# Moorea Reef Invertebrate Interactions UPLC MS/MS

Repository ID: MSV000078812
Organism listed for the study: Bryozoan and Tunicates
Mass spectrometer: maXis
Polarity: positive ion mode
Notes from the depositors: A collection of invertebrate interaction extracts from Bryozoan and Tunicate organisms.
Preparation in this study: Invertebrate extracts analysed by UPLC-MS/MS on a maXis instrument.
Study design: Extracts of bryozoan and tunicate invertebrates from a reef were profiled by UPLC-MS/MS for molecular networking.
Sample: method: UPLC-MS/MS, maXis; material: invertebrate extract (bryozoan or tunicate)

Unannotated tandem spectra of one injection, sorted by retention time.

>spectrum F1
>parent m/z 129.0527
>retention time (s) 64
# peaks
1) 116.9340[77]
2) 122.0649[100]

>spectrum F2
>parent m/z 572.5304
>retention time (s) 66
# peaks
1) 130.9971[19]
2) 149.0173[14]
3) 207.0307[16]
4) 222.8799[16]
5) 278.9412[18]
6) 351.9233[24]
7) 384.9893[9]
8) 404.8615[17]
9) 432.8016[18]
10) 441.5138[18]
11) 447.7923[16]
12) 450.8110[15]
13) 477.9348[20]
14) 482.9833[13]
15) 483.0576[18]
16) 489.4655[22]
17) 493.7785[9]
18) 493.8183[10]
19) 503.1571[13]
20) 526.5000[100]
21) 526.5558[18]
22) 527.1447[8]
23) 527.5238[11]
24) 536.0135[17]
25) 547.0059[23]

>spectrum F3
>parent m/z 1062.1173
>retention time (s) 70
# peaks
1) 141.1131[100]
2) 142.0191[10]
3) 142.1170[20]
4) 143.0616[15]
5) 145.0190[19]
6) 266.9315[19]
7) 639.9724[3]
8) 858.7163[12]
9) 909.5725[23]
10) 910.7786[14]
11) 943.9719[19]
12) 943.9983[19]
13) 944.0148[32]
14) 944.0795[13]
15) 947.1866[16]
16) 966.5917[20]
17) 1022.0475[14]
18) 1039.9230[8]

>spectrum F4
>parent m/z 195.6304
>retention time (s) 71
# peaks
1) 97.9919[49]
2) 100.0204[32]
3) 108.0153[49]
4) 112.9953[29]
5) 113.1074[28]
6) 116.9349[100]
7) 120.9538[43]
8) 123.0510[34]
9) 128.9495[34]
10) 131.0008[77]
11) 131.0471[29]
12) 131.0950[12]
13) 132.1240[38]
14) 134.9395[32]
15) 138.9628[45]
16) 140.0256[40]
17) 143.0306[48]
18) 149.0100[62]
19) 152.9471[15]
20) 154.0659[34]
21) 156.9671[53]
22) 158.0212[22]
23) 169.0818[24]
24) 170.1465[40]
25) 170.9621[47]
26) 174.9744[93]
27) 175.1063[18]
28) 176.9297[47]
29) 176.9826[50]
30) 177.1626[30]
31) 177.9630[17]
32) 193.0737[39]

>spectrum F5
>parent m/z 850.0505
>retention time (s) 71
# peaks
1) 340.0883[29]
2) 388.8821[19]
3) 423.0382[4]
4) 469.1270[14]
5) 485.8944[21]
6) 522.8108[19]
7) 545.8667[24]
8) 620.7716[22]
9) 622.7703[33]
10) 636.8411[38]
11) 647.9771[29]
12) 693.6850[15]
13) 708.0864[15]
14) 755.1869[25]
15) 761.7107[22]
16) 783.6038[12]
17) 808.0004[100]
18) 808.0512[27]
19) 809.0115[31]
20) 810.0244[23]
21) 847.9497[13]

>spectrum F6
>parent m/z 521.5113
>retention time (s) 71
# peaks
1) 292.9722[67]
2) 296.0339[56]
3) 331.2155[29]
4) 337.2004[51]
5) 339.9746[71]
6) 340.0516[14]
7) 342.9224[38]
8) 358.3100[23]
9) 363.9000[46]
10) 364.7922[27]
11) 366.6903[46]
12) 367.3952[55]
13) 370.8842[38]
14) 373.2436[15]
15) 385.4694[53]
16) 386.4697[17]
17) 386.9122[49]
18) 388.2038[55]
19) 390.9076[45]
20) 394.9142[53]
21) 395.4846[100]
22) 404.8535[40]
23) 412.9051[47]
24) 418.8391[60]
25) 424.4712[56]
26) 426.8307[58]
27) 430.8920[47]
28) 431.8339[21]
29) 439.8228[49]
30) 441.2129[53]
31) 442.4797[74]
32) 450.3549[22]
33) 470.9079[47]
34) 476.9482[38]
35) 486.7805[32]
36) 501.7749[38]

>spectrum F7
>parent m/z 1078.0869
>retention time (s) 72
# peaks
1) 47.9190[4]
2) 133.9801[16]
3) 144.0815[18]
4) 155.0896[11]
5) 157.0476[13]
6) 157.0835[100]
7) 157.9812[17]
8) 158.0787[14]
9) 159.9321[11]
10) 716.2180[9]
11) 855.6995[10]
12) 888.1232[3]
13) 896.5898[5]
14) 922.0193[8]
15) 923.6810[8]
16) 944.0118[8]
17) 944.9776[6]
18) 945.9623[10]
19) 964.8791[9]
20) 1020.6805[5]

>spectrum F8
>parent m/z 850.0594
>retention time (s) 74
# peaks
1) 132.9850[29]
2) 352.0464[21]
3) 444.1295[20]
4) 472.8694[22]
5) 488.7967[7]
6) 622.7652[17]
7) 663.7314[29]
8) 677.7320[42]
9) 685.2192[22]
10) 688.4875[3]
11) 696.6425[28]
12) 698.9332[18]
13) 708.5891[22]
14) 709.4471[14]
15) 718.0713[4]
16) 726.7048[24]
17) 731.7482[13]
18) 738.8729[18]
19) 750.7005[20]
20) 794.7561[20]
21) 808.0002[100]
22) 809.9946[11]
23) 818.3613[5]
24) 850.0532[31]

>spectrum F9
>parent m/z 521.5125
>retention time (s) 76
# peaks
1) 171.0089[32]
2) 293.1253[50]
3) 298.0117[46]
4) 312.1185[33]
5) 315.3561[15]
6) 326.0521[22]
7) 333.8485[37]
8) 341.2152[45]
9) 367.2007[37]
10) 374.8938[46]
11) 392.8141[36]
12) 392.8575[11]
13) 394.9062[46]
14) 395.4862[100]
15) 396.8295[44]
16) 398.0190[38]
17) 405.0054[37]
18) 405.2497[34]
19) 407.8845[47]
20) 413.2648[29]
21) 413.8270[23]
22) 424.8400[45]
23) 430.8837[28]
24) 432.8429[21]
25) 433.9277[28]
26) 438.8430[9]
27) 442.8395[35]
28) 443.6560[18]
29) 444.9263[33]
30) 447.4766[14]
31) 499.5496[5]
32) 503.2238[44]

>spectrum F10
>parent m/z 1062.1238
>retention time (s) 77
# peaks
1) 113.0883[24]
2) 140.0679[19]
3) 141.1157[100]
4) 142.1162[18]
5) 719.3083[19]
6) 773.5861[20]
7) 803.1328[12]
8) 932.9343[15]
9) 943.9783[21]
10) 1038.6719[10]
11) 1039.9735[16]

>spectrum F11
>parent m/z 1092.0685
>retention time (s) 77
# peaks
1) 171.0609[100]
2) 172.0691[23]
3) 173.0227[6]
4) 177.0064[17]
5) 361.9221[19]
6) 362.9330[16]
7) 688.0049[2]
8) 774.6597[19]
9) 834.6060[12]
10) 857.7193[6]
11) 920.5521[10]
12) 921.9949[9]
13) 928.5836[15]
14) 943.9746[9]
15) 944.9957[5]
16) 1078.1743[9]

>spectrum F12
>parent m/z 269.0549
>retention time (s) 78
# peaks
1) 109.0970[32]
2) 117.8823[34]
3) 117.9925[23]
4) 131.0012[100]
5) 136.9874[38]
6) 149.0086[65]
7) 149.9366[27]
8) 151.8177[31]
9) 152.9520[26]
10) 165.0075[26]
11) 168.9966[24]
12) 175.0273[27]
13) 177.0036[64]
14) 177.1600[27]
15) 184.1477[37]
16) 192.9964[30]
17) 195.0199[54]
18) 195.9114[29]
19) 197.0964[24]
20) 202.9472[27]
21) 216.9222[27]
22) 217.9898[24]
23) 218.9629[33]
24) 219.9559[23]
25) 223.0502[23]
26) 234.9478[84]
27) 238.1888[27]
28) 239.9325[37]
29) 246.8989[27]
30) 248.9580[30]
31) 249.0172[26]
32) 249.9366[31]
33) 250.9343[36]
34) 253.9459[24]
35) 262.9498[26]
36) 267.1464[24]
